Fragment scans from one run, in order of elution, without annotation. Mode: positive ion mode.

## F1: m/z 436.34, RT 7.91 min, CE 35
m/z: 391.12; 260.52; 395.36; 418.00; 418.82
Height: 100; 23; 10; 7; 6

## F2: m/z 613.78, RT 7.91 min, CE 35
m/z: 362.82; 572.99; 415.39; 418.24; 595.65; 417.26; 567.73; 448.71
Height: 100; 60; 58; 57; 48; 35; 35; 32

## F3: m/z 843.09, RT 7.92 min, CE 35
m/z: 638.43; 723.69; 824.76
Height: 100; 67; 47

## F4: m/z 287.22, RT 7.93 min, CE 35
m/z: 269.21; 199.08; 246.89; 174.22; 189.15; 245.35; 228.91; 125.01; 152.87; 186.78; 269.89
Height: 100; 68; 67; 36; 20; 17; 16; 15; 14; 9; 9

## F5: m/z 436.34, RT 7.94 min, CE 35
m/z: 390.96; 395.25; 169.13
Height: 100; 8; 6

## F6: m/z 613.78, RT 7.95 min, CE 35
m/z: 481.84; 542.83; 566.40
Height: 100; 84; 63

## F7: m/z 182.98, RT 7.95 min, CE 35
m/z: 141.90
Height: 100

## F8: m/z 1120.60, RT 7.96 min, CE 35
m/z: 757.97
Height: 100

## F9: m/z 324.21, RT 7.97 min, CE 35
m/z: 268.17
Height: 100

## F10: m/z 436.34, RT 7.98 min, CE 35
m/z: 390.97; 260.55
Height: 100; 5

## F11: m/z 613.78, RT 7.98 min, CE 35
m/z: 604.57; 415.24; 166.68; 482.78
Height: 100; 60; 44; 29

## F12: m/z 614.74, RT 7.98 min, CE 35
m/z: 597.10
Height: 100

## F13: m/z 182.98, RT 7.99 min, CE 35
m/z: 141.80
Height: 100

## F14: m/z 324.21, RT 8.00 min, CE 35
m/z: 268.16
Height: 100

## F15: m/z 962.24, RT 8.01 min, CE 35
m/z: 803.66; 651.93
Height: 100; 48

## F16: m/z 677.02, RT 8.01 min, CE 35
m/z: 535.91; 661.90; 362.30
Height: 100; 58; 52

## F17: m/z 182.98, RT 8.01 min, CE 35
m/z: 141.91
Height: 100

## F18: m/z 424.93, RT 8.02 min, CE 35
m/z: 196.19; 233.07
Height: 100; 97

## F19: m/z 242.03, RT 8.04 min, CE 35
m/z: 200.86; 223.99; 130.98; 98.95; 115.89; 205.26
Height: 100; 6; 5; 5; 4; 4

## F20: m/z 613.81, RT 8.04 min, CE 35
m/z: 287.19
Height: 100

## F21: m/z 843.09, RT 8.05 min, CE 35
m/z: 394.77; 376.85
Height: 100; 40

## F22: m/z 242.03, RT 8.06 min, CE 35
m/z: 200.85; 218.64; 224.39
Height: 100; 27; 16

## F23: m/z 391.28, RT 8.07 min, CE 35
m/z: 350.70; 149.19; 261.63; 150.04; 279.91; 168.12; 348.20
Height: 100; 99; 59; 41; 28; 28; 18

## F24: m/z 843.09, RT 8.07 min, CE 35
m/z: 532.88; 823.95
Height: 100; 90

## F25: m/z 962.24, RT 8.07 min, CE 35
m/z: 728.63
Height: 100

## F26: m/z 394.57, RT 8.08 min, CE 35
m/z: 377.21; 323.46
Height: 100; 97

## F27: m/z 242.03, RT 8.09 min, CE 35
m/z: 200.84; 224.16
Height: 100; 5

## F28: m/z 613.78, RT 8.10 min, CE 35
m/z: 596.71; 572.33
Height: 100; 45

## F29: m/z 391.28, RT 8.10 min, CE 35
m/z: 148.98; 279.29; 260.72; 280.63
Height: 100; 97; 36; 14

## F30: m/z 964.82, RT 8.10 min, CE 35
m/z: 952.58; 930.00; 531.02; 918.46; 806.43
Height: 100; 33; 29; 14; 12

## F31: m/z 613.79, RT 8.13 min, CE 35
m/z: 514.59; 506.90; 596.45
Height: 100; 18; 18

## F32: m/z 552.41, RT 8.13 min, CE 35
m/z: 543.44; 510.98; 535.35; 507.65; 519.67
Height: 100; 41; 37; 24; 21

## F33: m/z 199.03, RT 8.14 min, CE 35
m/z: 157.95; 181.06; 125.23; 114.04; 79.05; 94.77; 107.07; 84.98; 96.18; 100.18; 110.98; 152.97; 98.17; 97.18
Height: 100; 83; 71; 70; 53; 51; 49; 46; 40; 40; 40; 33; 29; 28

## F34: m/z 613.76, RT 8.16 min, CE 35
m/z: 475.30; 602.87; 595.13
Height: 100; 76; 37

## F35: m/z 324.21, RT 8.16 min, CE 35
m/z: 269.18; 268.18; 279.03
Height: 100; 42; 6

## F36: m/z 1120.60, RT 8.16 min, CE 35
m/z: 961.67
Height: 100

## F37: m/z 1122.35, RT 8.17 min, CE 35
m/z: 878.12; 990.14; 1122.43; 767.19; 991.42; 779.06; 866.41; 778.15; 878.82
Height: 100; 74; 30; 29; 26; 26; 21; 10; 9

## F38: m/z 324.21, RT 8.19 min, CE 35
m/z: 269.27; 268.15; 213.21; 241.25; 184.60
Height: 100; 21; 4; 4; 3

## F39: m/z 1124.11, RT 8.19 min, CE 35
m/z: 1068.15; 786.92
Height: 100; 27

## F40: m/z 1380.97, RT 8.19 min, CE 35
m/z: 954.51
Height: 100

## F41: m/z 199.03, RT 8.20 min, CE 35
m/z: 157.97; 96.90; 111.12; 181.34; 163.07; 180.52; 106.97; 103.07; 110.11; 154.24; 101.86; 94.88; 100.21; 111.93
Height: 100; 37; 35; 27; 26; 22; 16; 16; 13; 12; 11; 10; 9; 8

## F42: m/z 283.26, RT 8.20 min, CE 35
m/z: 265.29; 121.02; 133.02; 163.03; 241.77; 151.18; 213.02; 139.02; 141.10
Height: 100; 14; 14; 13; 8; 8; 7; 6; 4

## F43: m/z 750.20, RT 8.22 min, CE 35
m/z: 732.31
Height: 100

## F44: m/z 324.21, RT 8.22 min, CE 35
m/z: 269.22; 268.54; 241.11; 307.16
Height: 100; 41; 5; 4

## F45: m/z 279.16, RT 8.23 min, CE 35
m/z: 204.73; 167.08; 237.63; 184.25
Height: 100; 84; 38; 28

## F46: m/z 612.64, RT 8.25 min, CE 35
m/z: 356.90; 584.91
Height: 100; 81

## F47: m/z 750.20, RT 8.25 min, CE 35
m/z: 492.84; 505.64
Height: 100; 83

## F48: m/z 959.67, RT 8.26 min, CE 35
m/z: 767.05; 734.90; 660.68; 689.59
Height: 100; 47; 36; 28

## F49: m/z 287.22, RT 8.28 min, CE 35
m/z: 199.00; 245.90; 268.48; 187.06; 243.42; 259.22; 222.95; 225.10; 269.19; 196.17; 247.18
Height: 100; 59; 37; 34; 31; 20; 19; 18; 18; 16; 15

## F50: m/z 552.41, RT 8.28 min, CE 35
m/z: 482.18; 510.89; 507.94; 506.33
Height: 100; 22; 13; 11

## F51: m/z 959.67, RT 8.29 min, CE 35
m/z: 854.11
Height: 100

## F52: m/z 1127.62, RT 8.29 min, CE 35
m/z: 1065.80; 1127.47
Height: 100; 57

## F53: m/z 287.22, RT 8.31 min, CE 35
m/z: 269.21; 149.04; 244.96; 245.96; 266.41; 186.81; 249.05; 256.93; 228.86; 225.25
Height: 100; 80; 46; 44; 28; 27; 26; 21; 15; 14

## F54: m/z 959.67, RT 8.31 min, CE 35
m/z: 951.00; 399.19
Height: 100; 53

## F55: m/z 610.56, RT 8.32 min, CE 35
m/z: 355.22; 536.37
Height: 100; 91

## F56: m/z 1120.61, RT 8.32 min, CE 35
m/z: 319.58; 732.45; 795.42
Height: 100; 50; 25

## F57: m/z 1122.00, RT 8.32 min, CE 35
m/z: 878.10; 1121.83; 778.25; 746.37; 878.87; 990.08; 1085.78; 391.99; 790.02
Height: 100; 66; 61; 52; 45; 31; 22; 14; 11

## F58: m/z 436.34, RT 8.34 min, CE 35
m/z: 391.15; 260.76
Height: 100; 4

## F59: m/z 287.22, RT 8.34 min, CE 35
m/z: 269.41; 215.78; 270.10; 187.06; 227.03; 199.40; 183.05; 214.44; 207.06
Height: 100; 55; 44; 41; 39; 35; 21; 13; 13

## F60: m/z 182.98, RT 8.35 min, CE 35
m/z: 141.91; 159.74
Height: 100; 3

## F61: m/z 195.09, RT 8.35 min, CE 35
m/z: 138.11; 153.88; 133.02; 177.12; 149.19; 137.01; 89.09; 138.96; 171.55; 106.87; 116.97
Height: 100; 54; 22; 20; 19; 16; 14; 9; 9; 7; 4

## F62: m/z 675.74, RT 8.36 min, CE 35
m/z: 656.95; 629.94; 530.07
Height: 100; 37; 24

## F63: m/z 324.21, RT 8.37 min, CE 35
m/z: 268.23
Height: 100

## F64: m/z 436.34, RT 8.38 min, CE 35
m/z: 390.98; 279.22; 350.88
Height: 100; 4; 3

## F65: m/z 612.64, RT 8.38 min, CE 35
m/z: 357.27; 465.84; 519.78
Height: 100; 81; 33

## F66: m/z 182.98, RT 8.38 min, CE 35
m/z: 141.90
Height: 100

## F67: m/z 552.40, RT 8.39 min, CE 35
m/z: 280.43; 320.89; 552.40; 510.98
Height: 100; 39; 32; 26

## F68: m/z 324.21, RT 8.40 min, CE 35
m/z: 268.19
Height: 100

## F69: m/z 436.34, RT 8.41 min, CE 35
m/z: 391.08; 138.37
Height: 100; 5

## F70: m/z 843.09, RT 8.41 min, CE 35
m/z: 819.71; 801.38; 818.86
Height: 100; 91; 82

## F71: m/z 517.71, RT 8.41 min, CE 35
m/z: 261.03; 232.96; 480.92; 410.00
Height: 100; 88; 64; 23

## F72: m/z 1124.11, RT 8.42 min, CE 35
m/z: 1080.43; 478.80
Height: 100; 52

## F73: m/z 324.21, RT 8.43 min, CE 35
m/z: 268.23
Height: 100

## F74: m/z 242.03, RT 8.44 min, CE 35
m/z: 200.91; 218.64
Height: 100; 6

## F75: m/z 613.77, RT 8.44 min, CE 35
m/z: 595.62; 572.38; 599.82; 602.79
Height: 100; 67; 44; 26

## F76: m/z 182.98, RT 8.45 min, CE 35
m/z: 141.92
Height: 100

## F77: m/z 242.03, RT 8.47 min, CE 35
m/z: 200.99; 224.17; 223.12; 181.15; 199.91; 227.49
Height: 100; 14; 9; 7; 4; 4

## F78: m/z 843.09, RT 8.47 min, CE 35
m/z: 258.73
Height: 100

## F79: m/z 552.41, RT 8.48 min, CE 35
m/z: 264.61; 552.73; 315.36; 351.67; 509.60
Height: 100; 79; 36; 22; 21

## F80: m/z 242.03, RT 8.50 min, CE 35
m/z: 200.91; 213.86
Height: 100; 8

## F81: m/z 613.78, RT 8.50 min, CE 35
m/z: 584.27; 585.88; 180.14
Height: 100; 88; 41

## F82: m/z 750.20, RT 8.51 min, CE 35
m/z: 723.47; 703.58
Height: 100; 70

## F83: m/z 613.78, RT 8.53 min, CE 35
m/z: 596.44; 517.22
Height: 100; 42

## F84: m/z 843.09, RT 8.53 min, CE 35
m/z: 799.45; 312.92; 414.87
Height: 100; 75; 36

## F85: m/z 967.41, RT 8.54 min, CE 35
m/z: 946.07; 291.55; 927.13
Height: 100; 54; 25

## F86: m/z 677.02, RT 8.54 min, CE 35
m/z: 635.45; 658.95; 596.09; 646.68; 589.23
Height: 100; 92; 54; 13; 11

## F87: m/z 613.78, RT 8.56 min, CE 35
m/z: 377.25; 574.02; 436.26; 539.15; 587.80
Height: 100; 64; 31; 26; 15

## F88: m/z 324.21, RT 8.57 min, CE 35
m/z: 269.21; 268.05; 213.24
Height: 100; 23; 3

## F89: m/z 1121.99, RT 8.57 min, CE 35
m/z: 552.24; 890.00; 990.14; 878.17; 991.07; 1122.37; 719.70; 777.81; 965.18; 879.14
Height: 100; 98; 89; 77; 63; 47; 41; 35; 32; 27

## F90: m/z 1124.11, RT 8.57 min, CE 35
m/z: 953.77; 516.20; 797.70; 991.00; 840.06
Height: 100; 94; 30; 23; 19

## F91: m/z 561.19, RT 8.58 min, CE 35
m/z: 547.11; 509.56; 518.82; 532.26
Height: 100; 65; 54; 40

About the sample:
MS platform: LTQ-FT (Thermo Fisher Scientific)
Sample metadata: a blank or control run
Title: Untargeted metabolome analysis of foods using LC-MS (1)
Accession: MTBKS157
